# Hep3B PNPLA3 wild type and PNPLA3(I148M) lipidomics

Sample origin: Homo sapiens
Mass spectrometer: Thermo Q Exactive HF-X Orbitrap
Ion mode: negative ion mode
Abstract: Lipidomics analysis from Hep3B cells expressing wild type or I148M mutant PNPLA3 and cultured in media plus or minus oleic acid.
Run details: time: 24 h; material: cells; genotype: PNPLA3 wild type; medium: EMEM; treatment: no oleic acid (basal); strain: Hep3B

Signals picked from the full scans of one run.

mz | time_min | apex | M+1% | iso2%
820.4546 | 10.21 | 9.6e4 | - | -
866.4498 | 10.22 | 2.9e5 | 52 | -
872.4678 | 10.22 | 2.8e5 | 54 | -
934.4384 | 10.22 | 9.8e4 | - | -
730.6563 | 10.22 | 9.6e4 | - | -
302.8322 | 10.22 | 9.5e4 | - | -
294.1793 | 10.22 | 8.7e4 | - | -
1544.0617 | 10.24 | 1.6e5 | - | -
1485.0168 | 10.24 | 9.1e4 | 86 | -
1500.0068 | 10.25 | 2.5e5 | 112 | -
214.4240 | 10.25 | 2.4e5 | - | -
908.6210 | 10.25 | 7.3e4 | - | -
768.6818 | 10.27 | 1.3e5 | - | -
551.4797 | 10.27 | 9.8e4 | - | -
788.5074 | 10.27 | 8.6e4 | - | -
483.4418 | 10.27 | 8.2e4 | - | -
708.5178 | 10.27 | 8.0e4 | - | -
674.4768 | 10.28 | 3.1e5 | 48 | -
727.6005 | 10.28 | 1.6e5 | - | -
293.1759 | 10.30 | 3.4e5 | - | -
1542.0547 | 10.30 | 2.8e5 | - | -
803.5536 | 10.30 | 1.9e5 | - | -
816.5106 | 10.30 | 1.2e5 | - | -
722.5879 | 10.30 | 9.5e4 | - | -
481.4625 | 10.30 | 8.9e4 | - | -
222.8778 | 10.30 | 8.9e4 | - | -
1568.0687 | 10.31 | 1.0e5 | - | -
683.6116 | 10.31 | 6.9e4 | - | -
898.4822 | 10.33 | 2.7e5 | 48 | -
892.4664 | 10.33 | 2.1e5 | 50 | -
762.9002 | 10.33 | 1.5e5 | - | -
876.4963 | 10.33 | 1.4e5 | - | -
927.5224 | 10.33 | 1.1e5 | - | -
462.3222 | 10.33 | 6.6e4 | - | -
1526.0217 | 10.34 | 2.9e5 | 106 | 50
686.4768 | 10.34 | 2.4e5 | 38 | -
815.5073 | 10.34 | 2.2e5 | - | -
721.5860 | 10.34 | 1.9e5 | - | -
762.1238 | 10.34 | 1.4e5 | - | -
1537.0473 | 10.34 | 1.3e5 | 96 | -
785.5334 | 10.34 | 1.3e5 | - | -
1511.0317 | 10.34 | 1.1e5 | 82 | -
730.5809 | 10.34 | 9.6e4 | - | -
812.5860 | 10.34 | 8.9e4 | - | -
728.6029 | 10.34 | 7.9e4 | - | -
703.5096 | 10.34 | 6.0e4 | - | -
297.1622 | 10.35 | 8.8e4 | - | -
822.5239 | 10.37 | 2.5e5 | - | -
735.5825 | 10.37 | 1.9e5 | - | -
951.5218 | 10.37 | 1.9e5 | 60 | -
207.0882 | 10.37 | 7.9e4 | - | -
482.3354 | 10.37 | 7.5e4 | - | -
743.6342 | 10.37 | 7.0e4 | - | -
302.8266 | 10.37 | 6.1e4 | - | -
283.1916 | 10.37 | 6.0e4 | - | -
815.6517 | 10.39 | 2.1e5 | 56 | -
508.4732 | 10.39 | 1.5e5 | - | -
571.4697 | 10.39 | 1.1e5 | - | -
779.8441 | 10.39 | 7.6e4 | - | -
767.3020 | 10.39 | 6.9e4 | - | -
720.5908 | 10.40 | 2.8e5 | - | -
711.6533 | 10.40 | 2.7e5 | 23 | -
844.5959 | 10.40 | 2.6e5 | 44 | -
846.5305 | 10.40 | 1.3e5 | - | -
544.4503 | 10.40 | 1.3e5 | - | -
878.5816 | 10.40 | 8.6e4 | - | -
701.6154 | 10.40 | 5.3e4 | - | -
909.5508 | 10.41 | 3.4e5 | 54 | 18
760.5580 | 10.41 | 2.7e5 | 45 | -
727.6451 | 10.41 | 2.1e5 | - | -
795.5882 | 10.41 | 1.7e5 | - | -
1094.6846 | 10.41 | 1.7e5 | 83 | -
714.5525 | 10.41 | 1.2e5 | - | -
221.1544 | 10.41 | 9.1e4 | - | -
780.4805 | 10.41 | 8.1e4 | - | -
344.9789 | 10.41 | 7.8e4 | - | -
740.5177 | 10.43 | 2.2e5 | - | -
777.5446 | 10.43 | 1.8e5 | - | -
909.5072 | 10.43 | 1.5e5 | 66 | -
860.6076 | 10.43 | 1.0e5 | - | -
664.4196 | 10.43 | 6.3e4 | - | -
1554.0809 | 10.43 | 5.4e4 | - | -
836.5434 | 10.43 | 4.5e4 | - | -
794.5564 | 10.44 | 2.9e5 | - | -
823.6238 | 10.44 | 1.5e5 | - | -
903.4921 | 10.44 | 9.8e4 | - | -
300.0965 | 10.44 | 8.0e4 | - | -
694.4300 | 10.44 | 7.7e4 | - | -
407.1687 | 10.44 | 7.2e4 | - | -
228.9055 | 10.44 | 5.9e4 | - | -
212.9106 | 10.44 | 5.2e4 | - | -
299.9190 | 10.46 | 1.1e5 | - | -
271.0160 | 10.46 | 8.7e4 | - | -
849.5631 | 10.47 | 2.7e5 | - | -
226.9781 | 10.47 | 2.1e5 | - | -
811.5826 | 10.47 | 1.7e5 | - | -
699.6171 | 10.47 | 1.3e5 | - | -
843.5260 | 10.47 | 1.0e5 | - | -
796.5915 | 10.47 | 9.6e4 | - | -
485.0003 | 10.47 | 8.5e4 | - | -
495.4783 | 10.47 | 5.8e4 | - | -
840.5670 | 10.49 | 2.2e5 | - | -
868.5318 | 10.49 | 1.6e5 | 76 | -
280.9829 | 10.49 | 6.5e4 | - | -
619.4665 | 10.49 | 6.2e4 | - | -
856.5323 | 10.50 | 7.6e4 | - | -
551.4795 | 10.50 | 7.4e4 | - | -
715.5062 | 10.50 | 7.0e4 | - | -
832.6512 | 10.50 | 4.6e4 | - | -
707.4872 | 10.52 | 2.8e5 | 38 | -
806.4960 | 10.52 | 2.6e5 | 44 | -
818.4961 | 10.52 | 1.3e5 | - | -
939.5232 | 10.52 | 1.2e5 | - | -
874.4823 | 10.52 | 7.0e4 | - | -
868.4656 | 10.52 | 6.7e4 | - | -
852.4992 | 10.52 | 6.1e4 | - | -
904.4945 | 10.52 | 4.9e4 | - | -
766.5372 | 10.52 | 4.6e4 | - | -
1476.0999 | 10.55 | 1.8e5 | 130 | 93
688.4948 | 10.55 | 1.2e5 | - | -
220.8772 | 10.55 | 6.6e4 | - | -
244.9851 | 10.56 | 1.5e5 | - | -
1487.0802 | 10.56 | 1.3e5 | 118 | -
411.3842 | 10.56 | 1.1e5 | - | -
1575.1005 | 10.56 | 9.0e4 | - | -
747.1875 | 10.58 | 3.0e5 | - | -
737.5378 | 10.58 | 1.4e5 | 67 | -
932.6329 | 10.58 | 1.0e5 | - | -
754.5768 | 10.58 | 9.8e4 | - | -
1586.1079 | 10.58 | 9.2e4 | - | -
748.9333 | 10.58 | 8.9e4 | - | -
747.9425 | 10.59 | 2.8e5 | 54 | -
1518.1212 | 10.59 | 2.4e5 | 80 | 46
741.6472 | 10.59 | 2.1e5 | - | -
945.5114 | 10.59 | 1.6e5 | - | -
742.6330 | 10.59 | 1.6e5 | - | -
747.1693 | 10.59 | 1.3e5 | - | -
831.5293 | 10.59 | 1.1e5 | - | -
753.5958 | 10.59 | 9.2e4 | - | -
864.5771 | 10.59 | 8.4e4 | - | -
534.4888 | 10.61 | 3.1e5 | 38 | -
1443.1134 | 10.61 | 2.5e5 | 75 | 46
747.9597 | 10.61 | 2.2e5 | - | -
1511.0851 | 10.61 | 1.4e5 | 79 | -
764.5571 | 10.61 | 1.1e5 | - | -
833.6026 | 10.61 | 1.0e5 | - | -
302.8281 | 10.61 | 8.2e4 | - | -
747.9269 | 10.62 | 1.5e5 | - | -
798.6499 | 10.62 | 8.2e4 | - | -
597.4857 | 10.64 | 1.1e5 | - | -
1503.1126 | 10.64 | 1.0e5 | 77 | -
570.4661 | 10.65 | 1.0e5 | - | -
843.3740 | 10.65 | 7.2e4 | - | -
986.5356 | 10.67 | 1.1e5 | 64 | -
481.3326 | 10.68 | 2.6e5 | - | -
820.5708 | 10.68 | 1.1e5 | - | -
980.5188 | 10.68 | 1.1e5 | - | -
1621.1149 | 10.68 | 8.9e4 | 100 | -
212.6454 | 10.68 | 6.0e4 | - | -
474.2862 | 10.70 | 1.1e5 | - | -
867.5480 | 10.70 | 7.0e4 | - | -
344.9789 | 10.70 | 7.0e4 | - | -
815.6517 | 10.71 | 2.5e5 | 70 | -
1656.1221 | 10.71 | 2.1e5 | 108 | 68
977.7659 | 10.71 | 1.4e5 | - | -
903.5944 | 10.71 | 7.4e4 | - | -
212.6402 | 10.71 | 6.4e4 | - | -
455.4107 | 10.73 | 1.6e5 | - | -
840.5323 | 10.73 | 9.7e4 | 58 | -
210.8835 | 10.73 | 9.2e4 | - | -
473.2826 | 10.74 | 3.1e5 | - | -
823.5497 | 10.74 | 2.9e5 | - | -
719.5864 | 10.74 | 2.9e5 | - | -
686.4771 | 10.74 | 2.8e5 | 40 | -
473.3441 | 10.74 | 2.3e5 | - | -
467.4467 | 10.74 | 1.8e5 | - | -
483.4418 | 10.74 | 1.7e5 | - | -
264.9343 | 10.74 | 1.3e5 | - | -
242.1760 | 10.74 | 1.3e5 | - | -
411.3844 | 10.74 | 1.2e5 | - | -
311.1686 | 10.76 | 3.4e5 | - | -
365.3425 | 10.76 | 3.3e5 | 26 | -
560.2283 | 10.76 | 3.1e5 | - | -
562.2288 | 10.76 | 3.0e5 | - | -
475.3601 | 10.76 | 2.9e5 | - | -
798.5346 | 10.76 | 2.6e5 | - | -
1453.0968 | 10.76 | 2.5e5 | 100 | 49
325.1842 | 10.76 | 2.4e5 | - | -
479.3514 | 10.76 | 1.9e5 | - | -
722.6183 | 10.76 | 1.8e5 | - | -
425.4003 | 10.76 | 1.6e5 | - | -
849.5661 | 10.76 | 1.6e5 | - | -
453.4316 | 10.76 | 1.5e5 | - | -
743.5951 | 10.76 | 1.4e5 | - | -
433.3302 | 10.76 | 1.2e5 | - | -
873.5511 | 10.76 | 1.1e5 | - | -
831.6485 | 10.76 | 9.1e4 | 76 | -
561.2275 | 10.77 | 3.3e5 | - | -
557.2290 | 10.77 | 2.3e5 | 36 | 69
531.3501 | 10.77 | 1.9e5 | - | -
339.1998 | 10.77 | 1.6e5 | - | -
806.5409 | 10.77 | 1.3e5 | - | -
756.5590 | 10.77 | 1.3e5 | - | -
886.5064 | 10.77 | 1.2e5 | - | -
315.2540 | 10.77 | 1.2e5 | - | -
265.1480 | 10.77 | 1.1e5 | - | -
297.1622 | 10.77 | 9.7e4 | - | -
732.4970 | 10.78 | 2.4e5 | - | -
745.5056 | 10.78 | 2.1e5 | - | -
439.4153 | 10.78 | 1.9e5 | - | -
735.5825 | 10.78 | 1.9e5 | 59 | -
821.5312 | 10.78 | 1.8e5 | - | -
750.9041 | 10.78 | 1.7e5 | - | -
781.6313 | 10.78 | 1.3e5 | - | -
721.5872 | 10.78 | 1.2e5 | - | -
720.5903 | 10.78 | 1.2e5 | - | -
1027.2538 | 10.78 | 1.0e5 | - | -
329.2332 | 10.78 | 8.7e4 | - | -
495.4778 | 10.78 | 7.7e4 | - | -
734.5370 | 10.80 | 2.8e5 | - | -
822.5312 | 10.80 | 2.5e5 | 72 | -
830.5996 | 10.80 | 2.2e5 | - | -
249.9779 | 10.80 | 2.1e5 | - | -
754.5419 | 10.80 | 2.0e5 | - | -
214.4208 | 10.80 | 1.9e5 | - | -
1465.0754 | 10.80 | 1.7e5 | - | -
864.5562 | 10.80 | 1.6e5 | - | -
506.3538 | 10.80 | 1.6e5 | - | -
750.1383 | 10.80 | 1.2e5 | - | -
902.5906 | 10.80 | 1.2e5 | - | -
699.6171 | 10.80 | 1.0e5 | - | -
763.4298 | 10.81 | 3.1e5 | - | -
832.5034 | 10.81 | 2.1e5 | - | -
1447.1245 | 10.81 | 2.1e5 | 118 | -
763.8959 | 10.81 | 1.7e5 | - | -
692.5145 | 10.81 | 1.5e5 | - | -
756.5919 | 10.81 | 9.7e4 | - | -
1525.0472 | 10.81 | 8.7e4 | - | -
481.4627 | 10.81 | 8.7e4 | - | -
799.6090 | 10.83 | 3.5e5 | - | -
892.4665 | 10.83 | 2.7e5 | 55 | -
1568.0688 | 10.83 | 2.7e5 | 93 | 49
898.4827 | 10.83 | 2.2e5 | 57 | -
762.1051 | 10.83 | 2.0e5 | - | -
880.4879 | 10.83 | 1.6e5 | - | -
214.4253 | 10.84 | 3.2e5 | - | -
876.4984 | 10.84 | 1.4e5 | - | -
762.8946 | 10.86 | 3.4e5 | - | -
762.4036 | 10.86 | 2.4e5 | - | -
1466.0780 | 10.86 | 1.5e5 | - | -
768.6823 | 10.87 | 3.3e5 | - | -
756.4069 | 10.87 | 2.7e5 | - | -
864.5755 | 10.87 | 2.2e5 | - | -
762.6113 | 10.87 | 2.0e5 | - | -
1583.1090 | 10.87 | 1.4e5 | - | -
1544.0682 | 10.87 | 1.2e5 | - | -
1552.0341 | 10.89 | 3.0e5 | 98 | -
887.5575 | 10.90 | 1.9e5 | - | -
248.9726 | 10.90 | 1.4e5 | - | -
783.9082 | 10.92 | 1.8e5 | - | -
1582.1020 | 10.92 | 1.6e5 | - | -
713.5605 | 10.92 | 1.5e5 | - | -
906.5025 | 10.93 | 3.5e5 | 56 | -
1576.0783 | 10.93 | 2.5e5 | - | -
793.5351 | 10.93 | 2.2e5 | - | -
768.5179 | 10.93 | 1.9e5 | - | -
865.5799 | 10.93 | 1.6e5 | - | -
1505.1293 | 10.94 | 1.7e5 | - | -
912.5210 | 10.94 | 1.4e5 | - | -
771.2676 | 10.96 | 2.3e5 | - | -
772.5160 | 10.96 | 1.7e5 | - | -
1642.0974 | 10.97 | 3.1e5 | - | -
1571.0890 | 10.99 | 2.6e5 | - | -
879.5887 | 10.99 | 1.9e5 | - | -
1546.0864 | 10.99 | 1.2e5 | - | -
776.1684 | 11.00 | 3.4e5 | 89 | -
811.5348 | 11.00 | 2.7e5 | - | -
777.9463 | 11.02 | 2.8e5 | - | -
1641.0971 | 11.02 | 2.6e5 | - | -
302.8316 | 11.02 | 1.8e5 | - | -
768.5465 | 11.03 | 3.1e5 | - | -
1562.1192 | 11.03 | 2.5e5 | - | -
722.5365 | 11.03 | 2.0e5 | - | -
777.1657 | 11.03 | 1.8e5 | - | -
1611.1330 | 11.05 | 3.3e5 | - | -
826.1045 | 11.05 | 3.1e5 | - | -
928.6056 | 11.05 | 2.8e5 | - | -
1532.0899 | 11.05 | 2.8e5 | 88 | -
956.5208 | 11.05 | 2.3e5 | 65 | -
206.6454 | 11.05 | 2.2e5 | - | -
747.5164 | 11.06 | 2.2e5 | - | -
206.8958 | 11.06 | 1.4e5 | - | -
819.6767 | 11.07 | 3.1e5 | - | -
826.1440 | 11.07 | 2.9e5 | 191 | -
827.4912 | 11.07 | 2.6e5 | 81 | -
206.8911 | 11.07 | 1.7e5 | - | -
962.5321 | 11.07 | 1.3e5 | - | -
826.4425 | 11.09 | 3.0e5 | - | -
833.5294 | 11.09 | 2.9e5 | - | -
206.6399 | 11.09 | 2.2e5 | - | -
1627.0952 | 11.09 | 1.9e5 | - | -
833.5708 | 11.09 | 1.4e5 | - | -
935.5955 | 11.13 | 2.7e5 | 53 | -
1634.1359 | 11.15 | 3.6e5 | 89 | -
756.4793 | 11.15 | 3.1e5 | 51 | -
792.5545 | 11.16 | 3.5e5 | - | -
734.4972 | 11.16 | 1.8e5 | - | -
1616.0871 | 11.18 | 3.3e5 | - | -
1446.0527 | 11.18 | 2.5e5 | 79 | -
731.6211 | 11.18 | 1.8e5 | - | -
836.5810 | 11.18 | 1.7e5 | - | -
439.4153 | 11.18 | 1.4e5 | - | -
1428.0062 | 11.19 | 2.1e5 | - | -
248.9601 | 11.21 | 2.1e5 | - | -
1577.0694 | 11.21 | 1.4e5 | - | -
425.3998 | 11.22 | 1.2e5 | - | -
899.5650 | 11.24 | 2.8e5 | - | -
745.4088 | 11.24 | 2.7e5 | - | -
303.2334 | 11.24 | 2.1e5 | - | -
522.4896 | 11.24 | 1.6e5 | - | -
733.6855 | 11.25 | 2.9e5 | - | -
325.1842 | 11.25 | 2.0e5 | - | -
1601.0598 | 11.26 | 2.6e5 | - | -
1572.0954 | 11.26 | 2.2e5 | - | -
795.9752 | 11.28 | 2.1e5 | - | -
798.6049 | 11.28 | 1.7e5 | - | -
1592.0875 | 11.29 | 2.0e5 | - | -
1667.1154 | 11.32 | 2.9e5 | - | -
302.8332 | 11.32 | 2.3e5 | - | -
809.2272 | 11.32 | 2.1e5 | - | -
1527.0443 | 11.32 | 1.9e5 | - | -
1015.5089 | 11.34 | 3.5e5 | - | -
221.3936 | 11.34 | 3.0e5 | - | -
802.1336 | 11.34 | 2.5e5 | - | -
878.9082 | 11.34 | 2.5e5 | - | -
1533.0643 | 11.34 | 2.2e5 | - | -
758.4004 | 11.35 | 3.6e5 | - | -
894.4821 | 11.35 | 3.6e5 | - | -
823.5467 | 11.35 | 3.3e5 | - | -
221.6384 | 11.35 | 2.6e5 | - | -
770.7232 | 11.37 | 3.6e5 | - | -
849.5492 | 11.37 | 3.4e5 | - | -
762.5994 | 11.37 | 2.7e5 | - | -
302.8282 | 11.37 | 2.1e5 | - | -
200.6451 | 11.37 | 1.5e5 | - | -
339.1996 | 11.38 | 2.1e5 | - | -
200.6402 | 11.38 | 1.8e5 | - | -
1549.1014 | 11.39 | 3.6e5 | - | -
1525.0926 | 11.39 | 2.7e5 | - | -
815.5077 | 11.39 | 2.6e5 | - | -
1505.0711 | 11.39 | 2.5e5 | - | -
1513.0471 | 11.39 | 2.4e5 | 91 | -
932.5179 | 11.39 | 1.9e5 | - | -
1670.1287 | 11.41 | 2.9e5 | - | -
747.6013 | 11.41 | 2.1e5 | - | -
299.9188 | 11.41 | 1.9e5 | - | -
1480.0462 | 11.41 | 1.8e5 | - | -
802.9699 | 11.42 | 2.0e5 | - | -
214.1346 | 11.42 | 1.8e5 | - | -
845.5348 | 11.42 | 1.5e5 | - | -
1536.1113 | 11.42 | 1.4e5 | - | -
1518.0704 | 11.42 | 1.4e5 | - | -
1586.1342 | 11.44 | 2.5e5 | 94 | -
1299.7778 | 11.44 | 1.2e5 | - | -
835.5764 | 11.45 | 9.0e4 | - | -
938.5358 | 11.47 | 1.8e5 | - | -
1532.0893 | 11.47 | 9.4e4 | - | -
813.5630 | 11.47 | 8.3e4 | - | -
810.2468 | 11.48 | 8.2e4 | - | -
1499.0859 | 11.50 | 2.5e5 | 54 | -
1430.0198 | 11.50 | 1.6e5 | 100 | -
894.5476 | 11.50 | 1.6e5 | - | -
720.1069 | 11.50 | 1.4e5 | - | -
1446.0510 | 11.50 | 1.4e5 | 71 | -
773.4926 | 11.50 | 8.1e4 | - | -
844.4663 | 11.51 | 1.5e5 | - | -
850.4834 | 11.51 | 1.4e5 | - | -
708.9747 | 11.51 | 1.3e5 | - | -
832.5855 | 11.51 | 9.7e4 | - | -
1456.0354 | 11.53 | 1.4e5 | 77 | -
397.3688 | 11.53 | 9.1e4 | - | -
1568.0884 | 11.54 | 3.1e5 | 106 | 50
1526.0385 | 11.54 | 1.5e5 | 117 | -
483.4419 | 11.54 | 1.3e5 | - | -
1593.0916 | 11.54 | 1.0e5 | - | -
220.8771 | 11.54 | 8.8e4 | - | -
1594.1026 | 11.55 | 1.8e5 | 85 | -
473.2827 | 11.55 | 1.7e5 | - | -
817.2952 | 11.55 | 1.5e5 | - | -
1543.0761 | 11.55 | 1.2e5 | 63 | -
734.6859 | 11.55 | 1.0e5 | - | -
702.5880 | 11.55 | 8.9e4 | - | -
221.1542 | 11.55 | 7.4e4 | - | -
299.9190 | 11.57 | 2.4e5 | - | -
900.4990 | 11.57 | 2.2e5 | 45 | -
226.9782 | 11.57 | 1.3e5 | - | -
1576.0548 | 11.57 | 1.3e5 | 89 | -
803.8451 | 11.57 | 1.3e5 | - | -
876.4980 | 11.57 | 1.0e5 | - | -
202.6324 | 11.57 | 9.6e4 | - | -
